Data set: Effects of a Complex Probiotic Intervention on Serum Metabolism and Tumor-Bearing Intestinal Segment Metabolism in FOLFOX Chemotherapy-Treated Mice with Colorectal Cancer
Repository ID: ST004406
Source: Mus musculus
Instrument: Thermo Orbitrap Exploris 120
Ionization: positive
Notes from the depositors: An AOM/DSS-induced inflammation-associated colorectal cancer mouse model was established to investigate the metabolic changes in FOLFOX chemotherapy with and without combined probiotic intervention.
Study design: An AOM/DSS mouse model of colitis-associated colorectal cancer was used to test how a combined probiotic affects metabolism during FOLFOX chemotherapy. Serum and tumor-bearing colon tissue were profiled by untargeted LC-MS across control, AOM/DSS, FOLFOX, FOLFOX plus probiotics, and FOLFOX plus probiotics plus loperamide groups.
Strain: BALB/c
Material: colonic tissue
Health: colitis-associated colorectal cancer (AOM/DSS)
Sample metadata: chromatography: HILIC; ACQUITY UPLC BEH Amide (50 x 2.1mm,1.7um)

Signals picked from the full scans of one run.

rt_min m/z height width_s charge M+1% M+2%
3.41 203.139 1.5e6 3 - - -
3.41 676.812 8.8e5 5 - - -
3.41 524.903 7.6e5 6 - - -
3.41 652.849 6.9e5 6 - - -
3.41 262.982 6.9e5 6 - - -
3.41 800.810 6.2e5 5 - - -
3.41 552.811 5.9e5 5 - - -
3.41 990.757 3.4e5 3 - - -
3.41 1134.763 3.2e5 3 - - -
3.41 608.886 3.0e5 5 - - -
3.42 319.895 7.5e5 9 - - -
3.42 698.794 5.8e5 5 - - -
3.42 329.007 5.5e5 10 - - -
3.42 356.856 4.8e5 6 - - -
3.42 247.004 4.0e5 11 - - -
3.42 359.888 3.9e5 9 - - -
3.44 290.884 7.2e5 9 - - -
3.44 132.069 5.3e5 4 - - -
3.44 335.927 3.0e5 10 - - -
3.45 246.156 5.7e5 11 - - -
3.45 389.974 4.7e5 3 - - -
3.45 645.879 3.0e5 3 - - -
3.45 188.139 2.9e5 3 - - -
3.45 519.898 2.9e5 3 - - -
3.45 202.144 2.7e5 3 - - -
3.46 187.108 3.2e6 3 - - -
3.46 331.932 2.2e6 3 - - -
3.46 144.102 2.0e6 4 - - -
3.46 129.066 1.7e6 6 - - -
3.46 265.960 1.7e6 3 - - -
3.46 307.971 1.4e6 3 - - -
3.46 118.061 1.4e6 9 - - -
3.46 347.963 1.2e6 3 - - -
3.46 371.924 1.1e6 3 - - -
3.46 288.203 9.4e5 3 - - -
3.46 182.092 8.7e5 5 - - -
3.46 437.896 8.5e5 3 - - -
3.46 227.114 7.3e5 11 - - -
3.46 227.139 7.3e5 3 - - -
3.46 413.935 7.3e5 3 - - -
3.46 132.083 7.1e5 6 - - -
3.46 274.187 6.9e5 4 - - -
3.46 210.133 6.3e5 10 - - -
3.46 202.006 6.1e5 3 - - -
3.46 160.133 5.8e5 7 - - -
3.46 243.109 5.5e5 14 - - -
3.46 453.927 4.9e5 4 - - -
3.46 241.999 4.8e5 3 - - -
3.46 415.914 4.6e5 3 - - -
3.46 539.914 3.7e5 3 - - -
3.46 477.889 3.5e5 3 - - -
3.46 261.144 3.5e5 5 - - -
3.46 319.151 3.4e5 8 - - -
3.46 303.202 3.1e5 8 - - -
3.46 186.149 3.0e5 3 - - -
3.46 495.938 2.7e5 3 - - -
3.46 667.862 2.7e5 3 - - -
3.46 499.896 2.7e5 3 - - -
3.46 477.914 2.7e5 3 - - -
3.46 583.879 2.6e5 3 - - -
3.46 225.968 2.6e5 3 - - -
3.47 116.082 9.4e5 6 - - -
3.47 76.039 7.9e5 6 - - -
3.47 274.140 3.0e5 6 - - -
3.48 188.176 2.0e6 17 - - -
3.48 126.102 1.7e6 11 1 7 -
3.48 130.097 9.2e5 12 - - -
3.48 119.118 7.4e5 12 - - -
3.48 132.070 7.3e5 5 - - -
3.48 85.132 7.3e5 13 - - -
3.48 332.193 5.4e5 3 - - -
3.48 289.139 4.4e5 3 - - -
3.48 176.103 4.3e5 5 - - -
3.48 239.139 3.2e5 3 - - -
3.48 157.097 3.0e5 3 - - -
3.48 196.097 3.0e5 4 - - -
3.48 163.070 2.6e5 8 - - -
3.49 121.079 3.4e6 4 - - -
3.49 146.165 3.0e6 10 1 9 -
3.49 121.105 2.7e6 11 1 8 -
3.49 190.144 1.9e6 4 1 9 -
3.49 99.055 1.5e6 4 - - -
3.49 131.081 1.3e6 5 - - -
3.49 230.084 9.1e5 3 - - -
3.49 281.149 8.8e5 3 - - -
3.49 142.134 8.0e5 7 - - -
3.49 160.097 7.4e5 11 - - -
3.49 156.149 5.4e5 15 - - -
3.49 464.262 4.7e5 3 - - -
3.49 246.119 3.6e5 3 - - -
3.49 184.920 2.7e5 6 - - -
3.50 246.108 1.8e6 4 - - -
3.50 166.053 1.3e6 4 - - -
3.50 168.065 8.9e5 3 - - -
3.50 212.974 6.6e5 3 - - -
3.50 190.993 6.1e5 3 - - -
3.50 194.118 5.0e5 4 - - -
3.50 125.082 4.1e5 7 - - -
3.50 84.081 3.5e5 11 - - -
3.50 218.139 3.4e5 7 - - -
3.50 252.967 3.3e5 3 - - -
3.50 132.066 3.2e5 7 - - -
3.50 220.093 2.8e5 2 - - -
3.50 216.159 2.7e5 3 - - -
3.51 206.048 2.7e6 3 - - -
3.51 120.065 2.7e6 9 1 5 -
3.51 231.145 1.4e6 3 - - -
3.51 89.107 9.7e5 11 - - -
3.51 72.081 9.7e5 15 - - -
3.51 124.087 7.5e5 5 - - -
3.51 224.092 6.7e5 3 - - -
3.51 273.181 6.0e5 3 - - -
3.51 216.146 5.0e5 3 - - -
3.51 270.156 4.4e5 4 - - -
3.51 230.124 4.4e5 9 - - -
3.51 74.060 3.8e5 10 - - -
3.51 384.150 3.7e5 9 - - -
3.51 120.107 3.6e5 11 - - -
3.51 268.154 2.7e5 4 - - -
3.52 230.113 2.3e6 3 - - -
3.52 288.167 9.1e5 3 - - -
3.52 202.107 8.2e5 3 - - -
3.52 275.135 7.4e5 3 - - -
3.52 158.092 5.2e5 4 - - -
3.52 247.165 4.9e5 3 - - -
3.52 257.124 4.3e5 5 - - -
3.52 120.096 4.1e5 10 - - -
3.52 199.119 2.7e5 6 - - -
3.54 332.095 3.6e6 3 1 14 -
3.54 406.132 3.3e6 9 1 17 -
3.54 160.108 2.8e6 3 - - -
3.54 253.015 2.1e6 3 - - -
3.54 310.113 1.9e6 3 - - -
3.54 354.077 1.9e6 3 1 14 -
3.54 203.114 1.5e6 7 - - -
3.54 274.092 1.5e6 3 - - -
3.54 256.094 1.3e6 5 1 11 -
3.54 234.133 1.3e6 3 - - -
3.54 215.139 1.2e6 5 - - -
3.54 295.025 1.1e6 3 - - -
3.54 375.235 1.0e6 4 - - -
3.54 292.102 9.4e5 3 - - -
3.54 318.986 9.0e5 2 - - -
3.54 289.187 8.6e5 11 - - -
3.54 231.109 8.5e5 4 - - -
3.54 379.007 8.1e5 2 - - -
3.54 278.076 6.7e5 5 - - -
3.54 275.171 6.4e5 4 - - -
3.54 175.108 6.3e5 5 - - -
3.54 522.128 5.4e5 3 - - -
3.54 344.193 4.7e5 5 - - -
3.54 306.159 4.5e5 4 - - -
3.54 190.118 4.0e5 6 - - -
3.54 120.011 3.9e5 6 - - -
3.54 204.098 3.7e5 3 - - -
3.54 232.154 3.4e5 3 - - -
3.54 70.065 3.4e5 11 - - -
3.54 173.103 3.4e5 7 - - -
3.54 198.112 3.2e5 3 - - -
3.54 297.999 3.1e5 3 - - -
3.54 358.197 3.1e5 4 - - -
3.54 184.060 3.0e5 12 - - -
3.54 494.210 2.7e5 4 - - -
3.54 248.149 2.6e5 10 - - -
3.55 213.022 1.8e6 3 - - -
3.55 527.142 1.7e6 2 - - -
3.55 101.071 1.7e6 4 - - -
3.55 279.050 1.3e6 3 - - -
3.55 273.043 1.3e6 3 - - -
3.55 284.135 9.0e5 8 - - -
3.55 207.014 8.2e5 6 - - -
3.55 260.124 6.5e5 7 - - -
3.55 244.100 6.4e5 3 - - -
3.55 226.079 6.2e5 3 - - -
3.55 385.256 5.6e5 5 - - -
3.55 102.055 4.9e5 8 - - -
3.55 521.283 4.9e5 3 - - -
3.55 151.048 4.4e5 3 - - -
3.55 709.345 4.2e5 3 - - -
3.55 152.031 4.1e5 3 - - -
3.55 444.068 3.8e5 3 - - -
3.55 218.126 3.3e5 3 - - -
3.55 248.160 3.1e5 5 - - -
3.55 276.018 3.0e5 6 - - -
3.55 315.166 2.7e5 3 - - -
3.56 185.032 1.2e6 4 - - -
3.56 174.076 7.7e5 3 - - -
3.56 210.112 5.7e5 8 - - -
3.56 486.115 5.0e5 3 - - -
3.56 80.049 4.1e5 3 - - -
3.56 216.123 2.6e5 3 - - -
3.57 318.065 1.9e6 4 - - -
3.57 150.014 1.7e6 5 - - -
3.57 359.203 1.5e6 3 - - -
3.57 345.075 1.2e6 5 - - -
3.57 218.150 1.0e6 8 - - -
3.57 172.097 7.6e5 3 - - -
3.57 148.097 6.9e5 11 - - -
3.57 340.046 5.9e5 4 - - -
3.57 176.091 5.5e5 4 - - -
3.57 513.126 4.9e5 3 - - -
3.57 105.068 4.1e5 3 - - -
3.57 88.039 3.8e5 4 - - -
3.57 472.100 3.1e5 4 - - -
3.57 255.978 2.9e5 5 - - -
3.57 299.020 2.8e5 5 - - -
3.57 445.089 2.7e5 3 - - -
3.58 214.107 1.4e6 3 - - -
3.58 202.143 1.4e6 3 - - -
3.58 212.091 1.1e6 3 - - -
3.58 276.155 1.0e6 3 - - -
3.58 277.038 7.1e5 4 - - -
3.58 304.049 7.0e5 5 - - -
3.58 232.017 4.7e5 5 - - -
3.58 156.065 4.3e5 5 - - -
3.58 123.055 3.7e5 6 - - -
3.58 261.119 3.7e5 3 - - -
3.58 152.070 3.3e5 15 - - -
3.58 331.060 3.1e5 5 - - -
3.58 205.118 3.0e5 11 - - -
3.58 319.197 2.8e5 7 - - -
3.58 316.186 2.7e5 3 - - -
3.58 158.117 2.7e5 3 - - -
3.58 269.085 2.7e5 2 - - -
3.58 209.128 2.6e5 3 - - -
3.58 171.995 2.6e5 3 - - -
3.59 95.060 3.0e6 7 - - -
3.59 288.228 2.5e6 3 1 14 -
3.59 283.083 1.9e6 3 1 11 -
3.59 244.075 1.8e6 3 - - -
3.59 745.420 1.6e6 3 1 39 -
3.59 262.128 1.6e6 3 - - -
3.59 255.097 1.5e6 7 1 8 -
3.59 213.098 1.4e6 14 1 8 -
3.59 261.101 1.4e6 3 - - -
3.59 297.144 1.4e6 3 1 15 -
3.59 247.129 1.2e6 3 - - -
3.59 304.198 1.0e6 4 - - -
3.59 216.134 7.5e5 3 - - -
3.59 299.057 7.2e5 3 - - -
3.59 145.097 6.6e5 3 - - -
3.59 220.106 4.3e5 3 - - -
3.59 217.154 3.8e5 3 - - -
3.59 146.980 3.7e5 13 - - -
3.59 157.083 3.7e5 13 - - -
3.59 113.084 3.0e5 6 - - -
3.59 347.204 3.0e5 14 - - -
3.59 242.102 2.9e5 3 - - -
3.60 231.170 2.9e6 3 1 9 -
3.60 257.161 1.0e6 4 - - -
3.60 261.155 8.1e5 3 - - -
3.60 174.112 5.6e5 3 - - -
3.60 238.107 4.6e5 6 - - -
3.60 316.150 4.5e5 3 - - -
3.60 232.118 3.1e5 6 - - -
3.61 168.077 1.3e6 4 - - -
3.61 422.106 8.8e5 9 - - -
3.61 171.113 7.1e5 3 - - -
3.61 234.046 4.8e5 3 - - -
3.61 212.064 4.7e5 3 - - -
3.61 190.082 3.4e5 3 - - -
3.61 260.197 3.3e5 6 - - -
3.61 238.999 3.1e5 5 - - -
3.61 188.092 3.0e5 3 - - -
3.61 337.981 2.8e5 5 - - -
3.61 203.103 2.6e5 4 - - -
3.63 147.114 1.9e6 3 - - -
3.63 210.076 1.4e6 3 - - -
3.63 371.113 1.3e6 3 - - -
3.63 301.151 9.0e5 3 - - -
3.63 389.215 5.8e5 3 - - -
3.63 226.107 5.1e5 4 - - -
3.63 233.124 4.1e5 3 - - -
3.63 317.193 2.7e5 13 - - -
3.64 274.187 2.6e6 4 1 12 -
3.64 171.088 1.6e6 4 - - -
3.64 277.151 1.5e6 5 - - -
3.64 196.097 9.7e5 4 - - -
3.64 246.181 7.0e5 5 - - -
3.64 172.133 6.5e5 4 - - -
3.64 270.120 4.9e5 5 - - -
3.64 373.219 4.8e5 5 - - -
3.64 259.140 4.3e5 7 - - -
3.64 233.113 4.2e5 3 - - -
3.64 345.224 4.0e5 4 - - -
3.64 202.166 3.4e5 5 - - -
3.64 429.192 3.4e5 3 - - -
3.64 264.119 3.3e5 3 - - -
3.64 314.182 3.1e5 3 - - -
3.64 300.167 3.0e5 3 - - -
3.64 216.063 2.8e5 3 - - -
3.65 176.128 3.5e6 3 1 10 -
3.65 385.129 1.9e6 3 - - -
3.65 442.277 1.2e6 7 1 22 -
3.65 174.149 1.0e6 3 - - -
3.65 224.092 8.5e5 5 - - -
3.65 304.175 7.8e5 3 - - -
3.65 203.139 5.6e5 3 - - -
3.65 188.128 4.4e5 3 - - -
3.65 173.092 3.8e5 6 - - -
3.65 333.188 3.4e5 3 - - -
3.66 329.219 1.6e6 9 1 13 -
3.66 206.102 1.2e6 7 - - -
3.66 107.967 8.2e5 3 - - -
3.66 578.305 7.3e5 3 - - -
3.66 184.133 6.3e5 7 - - -
3.66 232.154 4.9e5 3 - - -
3.66 91.050 3.8e5 7 - - -
3.66 314.171 3.4e5 3 - - -
3.66 290.135 3.2e5 3 - - -
3.66 122.081 3.1e5 6 - - -
3.67 204.123 2.8e6 3 - - -
3.67 146.165 2.8e6 3 - - -
3.67 132.113 2.7e6 3 - - -
3.67 448.143 1.2e6 3 - - -
3.67 115.086 6.9e5 6 - - -
3.67 250.128 6.9e5 6 - - -
3.68 365.069 1.1e6 4 - - -
3.68 434.128 8.7e5 3 - - -
3.68 407.116 6.3e5 3 - - -
3.68 172.097 3.6e5 8 - - -
3.69 622.172 2.4e6 3 - - -
3.69 408.643 2.0e6 3 - - -
3.69 545.180 1.8e6 3 - - -
3.69 446.159 1.5e6 3 - - -
3.70 501.197 3.2e6 3 - - -
3.70 283.111 3.1e6 3 - - -
3.70 522.203 2.2e6 3 - - -
3.70 255.065 1.7e6 3 - - -
3.70 161.130 1.4e6 5 - - -
3.70 86.096 1.2e6 4 - - -
3.70 124.998 1.1e6 4 - - -
3.70 71.073 9.8e5 4 - - -
3.70 189.098 9.7e5 4 - - -
3.70 86.098 9.2e5 3 - - -
3.70 240.100 9.0e5 4 - - -
3.70 98.983 6.7e5 4 - - -
3.70 277.084 6.5e5 3 - - -
3.70 663.236 5.9e5 3 - - -
3.71 483.187 3.4e6 3 - - -
3.71 404.130 2.8e6 3 - - -
3.71 384.065 1.8e6 3 - - -
3.71 386.120 1.8e6 3 - - -
3.71 261.605 1.5e6 3 - - -
3.71 166.064 6.8e5 3 - - -
3.71 432.222 5.7e5 3 - - -
3.71 166.086 3.9e5 15 - - -
3.73 517.130 2.3e6 2 - - -
3.73 264.040 2.2e6 4 - - -
3.73 286.150 1.6e6 3 - - -
3.73 266.076 1.5e6 4 - - -
3.73 225.207 1.3e6 32 - - -
3.73 282.050 1.0e6 2 - - -
3.73 357.225 7.1e5 11 - - -
3.73 348.090 6.9e5 3 - - -
3.73 225.100 5.6e5 4 - - -
3.73 440.060 5.5e5 2 - - -
3.73 409.245 4.0e5 3 - - -
3.74 198.085 3.2e6 6 1 10 -
3.74 481.152 2.1e6 3 - - -
3.74 244.094 9.1e5 3 - - -
3.74 347.229 5.4e5 3 - - -
3.74 302.146 5.1e5 3 - - -
3.74 272.113 3.9e5 3 - - -
3.74 250.129 3.2e5 5 - - -
3.74 211.144 2.8e5 3 - - -
3.75 195.003 2.6e6 3 - - -
3.75 254.019 2.6e6 3 - - -
3.75 159.076 2.5e6 7 - - -
3.75 190.107 2.4e6 3 - - -
3.75 198.052 2.0e6 3 - - -
3.75 107.065 1.8e6 3 - - -
3.75 429.062 1.5e6 3 - - -
3.75 668.318 1.1e6 3 - - -
3.75 425.239 9.6e5 3 - - -
3.75 276.001 9.5e5 4 - - -
3.75 318.166 8.7e5 3 - - -
3.75 264.143 8.5e5 3 - - -
3.75 406.132 6.5e5 3 - - -
3.75 435.076 5.2e5 3 - - -
3.75 374.240 5.0e5 3 - - -
3.75 246.134 5.0e5 3 - - -
3.75 270.119 4.8e5 11 - - -
3.75 223.107 4.3e5 4 - - -
3.75 371.113 4.1e5 7 - - -
3.75 357.249 3.7e5 3 - - -
3.75 232.165 3.4e5 3 - - -
3.75 270.097 3.2e5 3 - - -
3.75 135.060 2.9e5 3 - - -
3.76 153.071 2.8e6 4 - - -
3.76 89.055 2.8e6 3 - - -
3.76 375.198 1.9e6 3 - - -
3.76 334.663 1.3e6 4 2 43 -
3.76 149.057 7.3e5 3 - - -
3.76 549.281 7.2e5 3 - - -
3.76 229.129 5.8e5 3 - - -
3.76 365.105 5.0e5 5 - - -
3.76 153.077 4.9e5 3 - - -
3.76 233.124 4.6e5 4 - - -
3.76 318.177 4.6e5 3 - - -
